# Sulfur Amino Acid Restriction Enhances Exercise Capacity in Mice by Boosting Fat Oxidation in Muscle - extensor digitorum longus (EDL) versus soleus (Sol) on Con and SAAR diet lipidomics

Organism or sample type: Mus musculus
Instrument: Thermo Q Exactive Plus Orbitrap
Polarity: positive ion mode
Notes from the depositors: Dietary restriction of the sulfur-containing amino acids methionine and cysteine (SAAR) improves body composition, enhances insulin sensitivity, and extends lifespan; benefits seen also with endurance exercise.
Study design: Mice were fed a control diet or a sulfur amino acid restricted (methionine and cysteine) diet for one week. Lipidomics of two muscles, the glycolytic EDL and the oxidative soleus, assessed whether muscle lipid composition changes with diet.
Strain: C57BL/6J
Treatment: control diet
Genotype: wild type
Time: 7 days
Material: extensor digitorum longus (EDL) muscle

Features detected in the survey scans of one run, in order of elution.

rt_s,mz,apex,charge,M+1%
336,875.211,4.4e5,-,-
336,875.880,4.0e5,-,-
336,672.426,3.9e5,-,-
336,672.676,1.8e5,-,-
338,694.187,5.2e5,2,45
338,890.221,5.2e5,-,-
338,672.175,4.9e5,-,-
338,558.957,2.4e5,-,-
338,905.565,2.1e5,-,-
339,705.194,4.7e5,-,-
339,694.438,4.7e5,-,-
339,716.200,4.5e5,2,48
339,919.238,3.5e5,3,127
339,602.983,3.5e5,-,-
339,585.373,3.4e5,-,-
339,704.943,3.3e5,2,119
339,933.913,3.1e5,3,150
339,576.567,2.8e5,-,-
339,593.977,2.4e5,-,-
339,585.573,2.4e5,-,-
339,567.762,2.1e5,-,-
339,567.963,2.0e5,-,-
339,752.464,2.0e5,2,73
339,585.172,1.9e5,-,-
339,705.695,1.9e5,-,-
339,730.952,1.8e5,-,-
339,741.959,1.8e5,-,-
340,749.220,5.7e5,2,48
340,727.207,5.7e5,2,49
340,748.969,3.9e5,2,111
340,737.963,3.8e5,2,129
340,620.794,3.6e5,-,-
340,726.956,3.6e5,2,114
340,715.950,3.4e5,2,121
340,963.264,3.3e5,3,132
340,594.178,3.0e5,-,-
340,620.593,3.0e5,-,-
340,992.948,2.8e5,-,-
340,611.989,2.8e5,-,-
340,948.588,2.6e5,3,148
